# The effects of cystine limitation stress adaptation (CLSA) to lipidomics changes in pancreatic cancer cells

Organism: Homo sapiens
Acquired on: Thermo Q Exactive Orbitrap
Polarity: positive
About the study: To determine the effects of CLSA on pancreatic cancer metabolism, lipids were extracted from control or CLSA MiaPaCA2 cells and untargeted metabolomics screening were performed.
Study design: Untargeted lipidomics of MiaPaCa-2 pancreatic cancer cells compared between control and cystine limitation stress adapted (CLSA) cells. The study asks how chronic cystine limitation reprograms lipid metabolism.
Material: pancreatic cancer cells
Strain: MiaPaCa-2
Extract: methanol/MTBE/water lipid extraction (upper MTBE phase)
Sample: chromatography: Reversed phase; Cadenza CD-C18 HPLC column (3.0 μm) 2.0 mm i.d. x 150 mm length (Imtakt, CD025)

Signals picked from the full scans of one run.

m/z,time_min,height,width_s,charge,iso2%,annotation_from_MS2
858.6006,17.38,9.7e6,12,1,16,PC 42:8; C50H84NO8P [M+H]+
902.5755,17.42,9.0e7,13,1,17,PI 38:5; C47H81O13P [M+NH4]+
714.5070,17.42,9.5e6,13,1,13,C39H73NO8P+
641.3030,17.46,6.9e7,11,1,5,
852.5596,17.46,2.0e7,12,1,-,PI 34:2; C43H79O13P [M+NH4]+
494.5661,17.46,6.0e6,10,-,-,
876.5597,17.51,3.0e7,10,1,-,
794.5694,17.51,2.9e7,13,1,16,C45H80NO8P [M+H]+
768.5538,17.51,2.2e7,10,1,12,
692.5226,17.56,6.8e7,11,1,10,PC 29:0; C37H74NO8P [M+H]+
826.5443,17.56,8.2e6,13,1,-,
820.5851,17.56,8.2e6,13,1,19,C47H82NO8P [M+H]+
718.5382,17.59,1.1e8,16,1,11,
689.5593,17.59,1.0e8,13,1,10,
744.5538,17.59,8.9e7,13,1,12,
764.5219,17.59,1.5e7,13,1,17,C43H75NO8P+
738.5053,17.63,1.1e7,10,1,-,C41H73NO8P+
766.5745,17.63,7.7e6,12,1,-,PC O-36:5; C44H80NO7P [M+H]+
740.5590,17.63,7.2e6,10,1,-,
810.5284,17.63,6.6e6,12,1,-,PS 38:5; C44H76NO10P [M+H]+
664.5278,17.67,1.5e7,10,1,-,PC O-28:0; C36H74NO7P [M+H]+
734.4966,17.67,8.7e6,13,1,-,PS 32:1; C38H72NO10P [M+H]+
858.6005,17.72,1.7e7,11,1,16,C50H84NO8P [M+H]+
832.5851,17.75,2.7e8,14,1,16,
878.5755,17.80,1.5e7,14,1,13,PI 36:3; C45H81O13P [M+NH4]+
806.5695,17.86,5.1e8,11,1,-,PC 38:6; C46H80NO8P [M+H]+
740.5226,17.86,7.1e6,25,1,15,
770.5697,17.90,5.6e7,12,1,12,
752.5228,17.90,8.0e6,10,1,-,C42H75NO8P+
730.5386,17.94,3.2e7,11,1,-,
764.5587,17.94,9.3e6,11,1,-,PC O-36:6; C44H78NO7P [M+H]+
760.5122,17.99,7.0e6,15,1,-,
702.5073,17.99,6.5e6,12,1,-,C38H73NO8P+
716.5588,17.99,5.9e6,16,1,-,
472.2578,18.05,1.0e7,13,-,-,
474.2555,18.05,9.4e6,13,-,-,
144.1748,18.05,6.5e6,16,1,-,C9H22N+
792.5903,18.11,2.3e7,13,1,13,
706.5384,18.11,1.4e7,13,-,-,PC 30:0; C38H76NO8P [M+H]+
510.4885,18.11,1.1e7,13,-,-,Cer 32:1;O2; C32H63NO3 [M+H]+
703.5751,18.16,2.4e7,13,1,-,
904.5911,18.16,1.1e7,13,1,-,
790.5383,18.22,7.8e7,14,1,13,C45H77NO8P+
766.5745,18.22,5.1e7,13,1,13,
796.5851,18.22,9.4e6,14,1,-,C45H83NO8P+
536.5040,18.22,8.4e6,11,-,-,C34H66NO3+
808.5851,18.26,4.6e8,14,1,15,
764.5226,18.26,5.6e7,12,1,14,
834.6007,18.29,1.1e8,13,1,18,
782.5695,18.35,6.1e8,10,1,13,
758.5695,18.38,6.0e8,13,1,11,
722.5123,18.38,7.5e6,9,-,-,C41H73NO7P+
706.5383,18.45,5.0e8,10,1,11,PC 30:0; C38H76NO8P [M+H]+
732.5538,18.47,1.3e9,11,1,11,
790.5746,18.53,2.2e7,8,1,-,C46H81NO7P+
703.5750,18.58,8.8e8,9,1,11,
862.6248,18.62,5.4e7,9,1,15,C46H88NO13+
784.5850,18.65,5.6e8,12,1,14,
818.6057,18.70,4.0e7,11,1,11,
729.5906,18.70,1.6e7,9,1,-,SM 36:2;O2; C41H81N2O6P [M+H]+
724.5281,18.70,1.2e7,9,1,-,
758.5696,18.73,9.3e8,10,1,12,
766.5382,18.73,1.1e8,13,1,14,C43H77NO8P+
792.5542,18.73,2.3e7,15,1,16,
740.5228,18.80,9.9e7,10,1,13,C41H75NO8P+
792.5901,18.83,2.4e8,11,1,14,
716.5229,18.83,9.4e7,11,1,11,C39H75NO8P+
836.5440,18.83,3.0e7,9,1,18,PS 40:6; C46H78NO10P [M+H]+
796.5839,18.83,7.8e6,13,1,-,
835.6044,18.83,7.2e6,13,-,-,
664.4912,18.87,6.8e6,9,-,-,PE 30:0; C35H70NO8P [M+H]+
690.5072,18.90,6.5e7,11,1,12,
720.5541,18.90,4.1e7,13,1,14,
774.5435,18.90,2.8e7,11,1,-,C45H77NO7P+
700.5725,18.95,1.1e8,9,1,11,
808.5851,18.95,2.5e7,12,1,-,
530.4783,18.95,7.1e6,9,-,-,DG 28:0; C31H60O5 [M+NH4]+
748.5279,18.98,1.4e8,10,1,15,
810.6008,19.02,1.9e8,12,1,13,
766.5745,19.07,1.0e8,11,1,-,PC O-36:5; C44H80NO7P [M+H]+
880.5911,19.07,2.6e7,13,1,16,PI 36:2; C45H83O13P [M+NH4]+
822.6003,19.07,1.6e7,13,1,15,
742.5390,19.10,5.0e7,13,1,13,
854.5754,19.10,2.9e7,14,1,16,PI 34:1; C43H81O13P [M+NH4]+
742.5745,19.10,7.5e6,13,1,-,
787.5948,19.10,7.4e6,13,-,-,
522.5977,19.13,9.9e6,8,1,-,
904.5912,19.17,9.8e7,13,1,19,
669.3345,19.17,5.5e7,11,1,-,
776.5590,19.17,1.4e7,13,1,12,
734.5604,19.17,6.5e6,11,-,-,
772.5852,19.21,1.9e8,13,1,13,
716.5591,19.21,2.3e7,13,1,-,PC O-32:2; C40H78NO7P [M+H]+
690.5434,19.21,2.2e7,11,1,-,PC O-30:1; C38H76NO7P [M+H]+
796.5832,19.21,1.0e7,9,1,-,
705.5908,19.25,5.8e7,11,1,10,SM 34:0;O2; C39H81N2O6P [M+H]+
820.6216,19.25,4.1e7,11,1,14,
746.5696,19.28,4.7e8,11,1,13,
788.5436,19.28,1.3e7,13,1,10,
720.5540,19.31,1.8e8,10,1,9,PC 31:0; C39H78NO8P [M+H]+
766.5607,19.31,3.3e7,10,1,-,
860.6156,19.36,7.2e6,11,1,-,
768.5900,19.38,5.5e8,11,1,13,PC O-36:4; C44H82NO7P [M+H]+
794.6058,19.38,1.9e8,20,1,15,PC O-38:5; C46H84NO7P [M+H]+
762.5278,19.38,3.0e7,15,1,13,PS 34:1; C40H76NO10P [M+H]+
838.5594,19.38,1.9e7,12,1,19,
836.6158,19.41,6.0e7,14,1,16,
766.5353,19.41,6.1e6,7,-,-,
798.6004,19.44,3.4e7,11,1,15,C45H85NO8P+
768.5549,19.44,1.8e7,10,1,12,
692.5590,19.46,1.9e8,12,1,10,
742.5744,19.46,2.6e7,10,1,-,PC O-34:3; C42H80NO7P [M+H]+
776.5587,19.46,1.5e7,10,1,-,
718.5744,19.50,2.6e8,21,1,11,
810.6007,19.50,1.3e8,14,1,13,PC 38:4; C46H84NO8P [M+H]+
717.5906,19.50,1.6e7,12,-,-,
834.6005,19.54,6.2e7,12,1,-,C48H85NO8P+
724.5275,19.58,2.7e8,12,1,11,
750.5432,19.58,1.4e8,24,1,-,C43H77NO7P+
770.6055,19.62,7.7e7,13,1,9,
880.5908,19.62,9.9e6,13,1,20,PI 36:2; C45H83O13P [M+NH4]+
784.5846,19.66,3.4e7,13,1,-,
730.5384,19.66,3.2e7,11,1,-,C40H77NO8P+
754.5370,19.66,1.2e7,11,1,-,C42H77NO8P+
806.6054,19.66,7.5e6,11,1,-,
778.5743,19.70,4.1e7,11,1,16,
186.2217,19.70,2.6e7,69,-,-,
674.5119,19.70,1.4e7,11,1,-,
744.5900,19.76,3.2e8,13,1,11,
704.5225,19.76,1.6e7,13,1,10,
788.5439,19.80,1.2e7,13,1,-,PS 36:2; C42H78NO10P [M+H]+
782.6056,19.80,1.1e7,11,1,-,C45H85NO7P+
824.6159,19.80,7.3e6,15,1,13,C47H86NO8P [M+H]+
734.5693,19.83,4.5e7,12,1,8,
862.6320,19.83,1.2e7,9,1,14,
794.5669,19.83,1.1e7,16,1,18,C45H81NO8P+
820.6211,19.83,7.6e6,12,1,-,
726.5431,19.88,1.6e8,13,1,12,
752.5587,19.88,1.5e8,19,1,13,C43H79NO7P+
538.5195,19.91,9.0e7,10,1,7,Cer 34:1;O2; C34H67NO3 [M+H]+
796.6199,19.95,9.6e6,12,1,-,
786.6003,19.97,1.1e9,16,1,14,
768.5538,19.97,7.6e6,9,1,-,
792.5533,20.00,3.7e7,9,1,-,PE 40:6; C45H78NO8P [M+H]+
906.6058,20.00,7.6e6,11,1,13,PI 38:3; C47H85O13P [M+NH4]+
810.6003,20.06,6.1e7,9,1,-,
760.5274,20.10,1.0e7,16,1,-,
760.5848,20.13,2.1e9,16,1,13,PC 34:1; C42H82NO8P [M+H]+
770.6051,20.13,2.2e7,13,1,12,
760.6568,20.16,1.5e7,16,1,-,
760.6423,20.16,8.3e6,14,-,-,
734.5693,20.24,1.2e9,11,1,11,
812.6159,20.24,4.8e7,19,1,16,C46H87NO8P+
718.5745,20.24,9.0e6,11,1,-,PC O-32:1; C40H80NO7P [M+H]+
782.6055,20.28,6.2e6,13,1,-,
732.5882,20.31,4.3e7,11,1,-,
537.5356,20.31,1.5e7,11,1,-,
702.5436,20.31,1.3e7,11,1,-,
726.5433,20.31,1.1e7,11,1,-,
932.6214,20.31,9.3e6,11,1,-,PI 40:4; C49H87O13P [M+NH4]+
740.5577,20.31,6.1e6,11,-,-,C40H80NNaO7P+
822.6363,20.37,2.5e7,13,1,13,PC O-40:5; C48H88NO7P [M+H]+
738.5429,20.37,7.6e6,11,1,-,PC O-34:5; C42H76NO7P [M+H]+
706.5743,20.42,7.1e7,11,1,10,PC O-31:0; C39H80NO7P [M+H]+
890.6555,20.42,7.0e6,13,1,-,C48H91NO13 [M+H]+
786.6003,20.46,2.7e8,15,1,13,
744.5536,20.46,1.9e8,18,1,13,
731.6060,20.46,1.4e8,11,1,10,SM 36:1;O2; C41H83N2O6P [M+H]+
840.5745,20.50,1.0e7,9,1,18,
768.5535,20.52,1.9e8,12,1,14,
794.5691,20.52,4.3e7,12,1,15,
796.6210,20.56,1.2e8,12,1,16,
820.6213,20.56,2.9e7,12,1,-,PC O-40:6; C48H86NO7P [M+H]+
718.5382,20.62,3.5e8,10,1,11,
748.5851,20.66,7.4e7,13,1,11,
728.5589,20.66,1.1e7,16,1,11,C41H79NO7P+
758.6045,20.66,7.6e6,14,1,-,
771.5680,20.66,5.9e6,22,-,-,
776.5588,20.70,3.2e7,10,1,-,C45H79NO7P+
822.6364,20.70,2.0e7,13,1,13,
692.5226,20.70,1.8e7,10,1,-,C37H75NO8P+
864.6477,20.70,1.3e7,16,1,14,C50H90NO8P [M+H]+
660.5561,20.70,9.0e6,14,1,-,C41H70O5 [M+NH4]+
634.5406,20.70,8.5e6,10,1,-,
740.5588,20.70,8.0e6,13,1,-,
766.5745,20.70,7.7e6,10,1,-,
550.6287,20.70,7.5e6,13,1,-,
752.5588,20.75,7.0e7,13,1,-,
770.6054,20.75,3.7e7,17,1,-,
794.6055,20.75,2.5e7,11,1,-,C46H84NO7P [M+H]+
809.6531,20.75,6.1e6,13,1,-,
800.6161,20.79,1.8e8,15,1,13,
812.6160,20.79,8.4e7,12,1,15,PC 38:3; C46H86NO8P [M+H]+
838.6317,20.79,3.9e7,17,1,16,
728.6036,20.79,1.5e7,12,1,-,HexCer 36:1;O2; C42H81NO8 [M+H]+
816.5748,20.79,6.3e6,12,1,-,C44H82NO10P [M+H]+
697.3654,20.85,9.3e7,12,1,8,
882.6064,20.85,3.6e7,15,1,14,PI 36:1; C45H85O13P [M+NH4]+
610.5405,20.85,3.1e7,12,1,7,
780.5896,20.85,2.5e7,12,1,11,
774.6002,20.90,2.1e8,18,1,13,
744.5900,20.90,1.6e8,12,1,-,
744.5540,20.90,7.7e7,15,1,-,C41H78NO8P [M+H]+
584.5249,20.96,5.2e7,14,1,8,
772.6211,20.99,1.1e8,16,1,-,PC O-36:2; C44H86NO7P [M+H]+
558.5093,20.99,2.0e7,9,1,-,
794.5910,20.99,1.9e7,11,1,-,
856.5905,20.99,6.1e6,11,1,-,PI 34:0; C43H83O13P [M+NH4]+
754.5742,21.03,1.5e8,13,1,14,
718.5744,21.03,1.0e8,11,1,-,C40H80NO7P [M+H]+
778.5743,21.03,2.8e7,13,1,-,
790.5589,21.08,8.8e7,13,1,13,
796.6210,21.11,9.1e7,9,1,16,
748.5837,21.11,3.7e7,9,1,15,
822.6365,21.11,2.5e7,11,1,16,PC O-40:5; C48H88NO7P [M+H]+
636.5561,21.11,8.7e6,12,1,12,
746.6056,21.20,7.3e8,16,1,12,
838.6315,21.20,2.0e7,11,1,14,
610.5405,21.20,1.6e7,11,1,-,
770.5694,21.23,3.8e7,11,1,14,C43H81NO8P+
758.5693,21.23,1.5e7,13,1,-,
728.5586,21.23,1.5e7,13,1,-,
752.5585,21.26,7.1e7,9,1,-,
778.5744,21.26,2.1e7,9,1,-,C45H80NO7P [M+H]+
720.5900,21.33,7.7e8,14,1,11,
702.5431,21.41,1.0e8,10,1,-,
732.5536,21.46,4.0e7,14,1,12,C40H79NO8P+
730.5743,21.46,2.9e7,15,1,23,
772.6211,21.50,4.9e7,17,-,-,PC O-36:2; C44H86NO7P [M+H]+
774.6285,21.50,6.1e6,19,1,-,
754.5743,21.55,1.0e8,12,1,13,
780.5900,21.55,5.9e7,12,1,13,
644.5612,21.55,1.2e7,12,1,-,C41H74NO4+
814.6316,21.61,2.5e8,14,1,15,
796.5850,21.61,4.1e7,14,1,14,C45H83NO8P+
762.5998,21.61,7.1e6,14,1,-,
704.5587,21.69,1.2e8,17,1,11,C39H79NO7P+
734.6054,21.73,1.8e7,12,1,12,
840.6468,21.73,1.2e7,15,1,12,
566.5506,21.77,2.4e7,12,1,-,Cer 36:1;O2; C36H71NO3 [M+H]+
770.5693,21.77,1.0e7,10,1,-,
598.5405,21.77,6.3e6,16,1,-,
678.5432,21.83,1.1e7,14,1,-,
788.6159,21.86,7.8e8,18,1,14,
785.6531,21.86,1.5e7,13,1,13,SM 40:2;O2; C45H89N2O6P [M+H]+
810.5980,21.86,6.0e6,20,1,-,C44H86NNaO8P+
824.6522,21.88,3.3e7,13,1,16,
798.6364,21.88,1.7e7,13,1,16,PC O-38:3; C46H88NO7P [M+H]+
762.6003,22.00,4.4e8,13,1,13,PC 34:0; C42H84NO8P [M+H]+
772.5848,22.00,3.7e7,14,1,13,
811.6683,22.05,5.8e7,26,1,16,SM 42:3;O2; C47H91N2O6P [M+H]+
760.6204,22.05,1.9e7,23,1,-,
754.5741,22.05,5.9e6,14,1,-,
646.5768,22.22,4.2e7,12,1,12,
565.5667,22.22,3.5e7,12,1,6,
734.6056,22.22,2.6e7,14,1,11,PC O-33:0; C41H84NO7P [M+H]+
666.6869,22.22,1.9e7,12,1,-,C42H88N3O2+
620.5612,22.22,1.7e7,12,1,-,C39H74NO4+
730.6706,22.22,1.0e7,12,1,-,C47H88NO4+
848.6521,22.22,7.9e6,12,1,-,PC O-42:6; C50H90NO7P [M+H]+
652.6715,22.22,7.1e6,12,1,-,
759.6370,22.26,2.5e7,14,1,10,SM 38:1;O2; C43H87N2O6P [M+H]+
824.6523,22.26,1.8e7,14,1,17,PC O-40:4; C48H90NO7P [M+H]+
785.6529,22.26,1.7e7,11,1,14,SM 40:2;O2; C45H89N2O6P [M+H]+
746.5692,22.30,3.3e8,14,1,12,
847.6897,22.30,5.8e6,18,1,20,
782.6050,22.34,1.3e7,15,1,13,
828.6475,22.40,1.5e7,15,1,14,C47H91NO8P+
780.5900,22.40,1.3e7,12,1,-,C45H83NO7P+
756.5898,22.40,1.1e7,15,1,11,
776.6158,22.40,9.7e6,12,1,14,
720.5538,22.45,1.6e7,13,1,-,
662.5718,22.45,1.4e7,13,1,-,
850.6679,22.45,6.2e6,13,1,-,
638.5719,22.51,5.2e7,17,1,11,
586.5408,22.51,1.6e7,13,1,-,C35H72NO5+
802.6317,22.51,1.1e7,30,1,16,PC 37:1; C45H88NO8P [M+H]+
722.6657,22.51,1.1e7,17,1,14,C45H88NO5+
725.3969,22.56,6.9e7,13,1,8,
809.4909,22.56,1.3e7,13,1,-,
612.5564,22.68,1.9e8,17,1,10,DG 34:1; C37H70O5 [M+NH4]+
696.6503,22.68,6.1e7,13,1,13,
654.6036,22.68,2.3e7,13,1,-,
668.6191,22.68,1.8e7,13,1,-,
772.6214,22.68,1.7e7,17,1,-,PC O-36:2; C44H86NO7P [M+H]+
682.6347,22.68,1.6e7,13,1,13,
1207.0795,22.68,6.1e6,13,1,-,C74H144NO10+
799.6691,22.73,4.7e7,13,1,-,SM 41:2;O2; C46H91N2O6P [M+H]+
782.6061,22.73,4.6e7,13,1,13,
824.6527,22.79,1.2e7,13,1,-,
850.6689,22.79,7.1e6,13,1,-,PC O-42:5; C50H92NO7P [M+H]+
786.6011,22.79,6.0e6,16,1,-,C44H85NO8P+
586.5409,22.84,1.0e8,13,1,9,DG 32:0; C35H68O5 [M+NH4]+
670.6347,22.84,4.4e7,13,1,11,
628.5879,22.84,1.5e7,13,1,-,
656.6187,22.84,1.1e7,13,1,-,
642.6034,22.84,1.1e7,13,1,-,C39H80NO5+
746.6058,22.84,6.4e6,16,1,-,
774.6371,22.95,7.7e7,23,1,13,PC O-36:1; C44H88NO7P [M+H]+
800.6510,23.01,9.3e6,20,1,13,PC O-38:2; C46H90NO7P [M+H]+
748.6215,23.12,1.4e8,17,1,12,
730.5748,23.12,1.4e7,17,1,-,
1134.7875,23.17,9.1e6,17,1,-,
1151.8148,23.17,7.5e6,17,1,-,
842.6633,23.23,1.8e7,17,1,17,PC 40:2; C48H92NO8P [M+H]+
646.6135,23.28,1.0e7,17,1,10,C42H79NO3 [M+H]+
144.1747,23.28,8.6e6,59,-,-,C9H22N+
732.5903,23.34,3.0e7,20,1,13,
972.7348,23.45,5.1e7,15,1,22,C54H101NO13 [M+H]+
816.6477,23.45,1.8e7,26,1,14,PC 38:1; C46H90NO8P [M+H]+
648.5928,23.45,1.6e7,13,1,-,
732.6859,23.45,6.8e6,10,1,-,
813.6843,23.59,4.9e8,12,1,15,SM 42:2;O2; C47H93N2O6P [M+H]+
835.6663,23.62,7.8e6,16,1,18,C47H93N2NaO6P+
706.5745,23.62,7.4e6,12,1,12,
800.6166,23.67,1.5e7,12,1,13,
790.6317,23.82,7.5e6,19,1,12,PC 36:0; C44H88NO8P [M+H]+
810.6818,23.87,8.1e7,13,1,15,HexCer 42:2;O2; C48H91NO8 [M+H]+
946.7190,23.87,1.3e7,13,1,22,C52H99NO13 [M+H]+
911.8022,23.87,6.9e6,13,1,-,C54H103NO8 [M+NH4]+
774.6010,23.98,1.1e7,17,1,13,C43H85NO8P+
787.6688,24.04,8.2e7,13,1,14,
634.6136,24.09,5.9e6,13,1,-,Cer 41:2;O2; C41H79NO3 [M+H]+
598.5771,24.15,2.1e7,17,1,10,
682.6709,24.15,1.3e7,13,1,12,
694.7185,24.15,1.2e7,13,1,13,
593.5982,24.15,1.0e7,13,1,-,
878.6999,24.15,6.8e6,17,1,19,
614.5721,24.32,5.9e7,13,1,9,C37H76NO5+
753.4284,24.32,4.6e7,13,1,9,
784.6663,24.32,1.8e7,13,1,10,HexCer 40:1;O2; C46H89NO8 [M+H]+
837.5223,24.32,1.6e7,17,1,14,
815.7001,24.32,7.5e6,17,1,19,SM 42:1;O2; C47H95N2O6P [M+H]+
795.4755,24.32,6.3e6,17,1,-,
579.5330,24.32,6.1e6,13,1,-,
698.6661,24.37,2.0e7,16,1,-,
656.6195,24.37,6.1e6,16,1,-,
572.5616,24.43,3.0e7,13,1,7,
656.6554,24.43,2.7e7,13,1,9,
555.5350,24.43,1.4e7,16,1,-,C35H71O4+
614.6086,24.43,9.2e6,13,1,-,
642.6394,24.43,7.7e6,13,1,-,
628.6241,24.43,7.6e6,13,1,-,
640.5877,24.48,2.3e7,20,1,11,C39H78NO5+
827.7003,24.48,1.4e7,13,1,-,
724.6817,24.48,1.0e7,16,1,14,
852.6843,24.48,6.6e6,16,1,-,PC O-42:4; C50H94NO7P [M+H]+
614.5720,24.70,3.9e7,12,1,8,DG 34:0; C37H72O5 [M+NH4]+
698.6659,24.70,2.3e7,12,1,12,
802.6680,24.70,1.0e7,25,1,15,
684.6501,24.70,6.8e6,12,1,15,
656.6193,24.70,6.4e6,12,-,-,
670.6347,24.70,5.9e6,12,1,-,
144.1748,24.74,8.9e6,68,-,-,C9H22N+
870.6947,24.85,1.4e7,16,1,18,C50H96NO8P [M+H]+
801.6846,24.90,2.0e7,16,1,-,
776.6529,24.90,1.0e7,19,1,13,PC O-36:0; C44H90NO7P [M+H]+
144.1747,24.90,9.2e6,47,-,-,C9H22N+
648.6290,24.96,1.0e8,12,1,11,
749.7494,24.96,3.2e7,12,1,13,
735.7338,24.96,9.8e6,12,1,20,
707.7036,24.96,9.5e6,12,1,-,
721.7182,24.96,8.1e6,12,1,-,
844.6789,25.00,1.0e7,19,1,15,C48H94NO8P [M+H]+
760.6210,25.05,6.4e6,16,1,11,
798.6818,25.11,8.5e6,13,1,14,HexCer 41:1;O2; C47H91NO8 [M+H]+
1000.7663,25.11,6.3e6,13,1,-,C56H105NO13 [M+H]+
1136.8035,25.22,9.3e6,12,1,22,
1153.8305,25.22,5.8e6,12,1,35,
841.7157,25.27,2.1e7,16,1,16,SM 44:2;O2; C49H97N2O6P [M+H]+
828.6479,25.27,1.6e7,16,1,15,C47H91NO8P+
622.6135,25.31,2.9e7,12,1,10,Cer 40:1;O2; C40H79NO3 [M+H]+
648.6291,25.31,1.2e7,16,1,-,C42H81NO3 [M+H]+
723.7339,25.31,1.0e7,12,1,12,
158.1904,25.31,6.5e6,216,-,-,C10H24N+
824.6976,25.43,6.0e6,13,1,-,
974.7504,25.48,6.2e7,13,1,21,C54H103NO13 [M+H]+
838.7135,25.48,9.6e6,13,1,28,HexCer 44:2;O2; C50H95NO8 [M+H]+
802.6322,25.59,1.3e7,16,1,17,C45H89NO8P+
815.7000,25.63,2.9e8,12,1,14,
836.6914,25.63,1.5e7,12,1,-,
662.6447,25.69,7.5e6,12,-,-,Cer 43:2;O2; C43H83NO3 [M+H]+
812.6975,25.80,9.2e7,12,1,16,HexCer 42:1;O2; C48H93NO8 [M+H]+
781.4596,25.85,3.4e7,12,1,-,
865.5534,25.85,2.1e7,12,-,-,
851.5378,25.85,5.9e6,12,-,-,
607.5637,25.88,2.0e7,12,1,-,
830.6990,25.88,1.2e7,22,1,19,PC O-40:1; C48H96NO7P [M+H]+
642.6033,25.94,1.9e8,12,1,10,DG 36:0; C39H76O5 [M+NH4]+
726.6973,25.94,5.8e7,12,1,12,
383.3308,25.94,2.2e7,12,1,-,
684.6504,25.94,2.1e7,12,1,12,
712.6818,25.94,1.6e7,12,1,8,
698.6661,25.94,1.6e7,15,1,14,
1267.1726,25.94,7.8e6,9,1,51,
341.3033,25.94,5.8e6,12,1,-,C21H41O3+
600.5928,25.99,1.8e7,13,1,-,C37H78NO4+
636.6293,25.99,1.4e7,13,-,-,
684.6862,25.99,8.9e6,13,-,-,
898.7258,26.16,1.6e7,13,1,24,C52H100NO8P [M+H]+
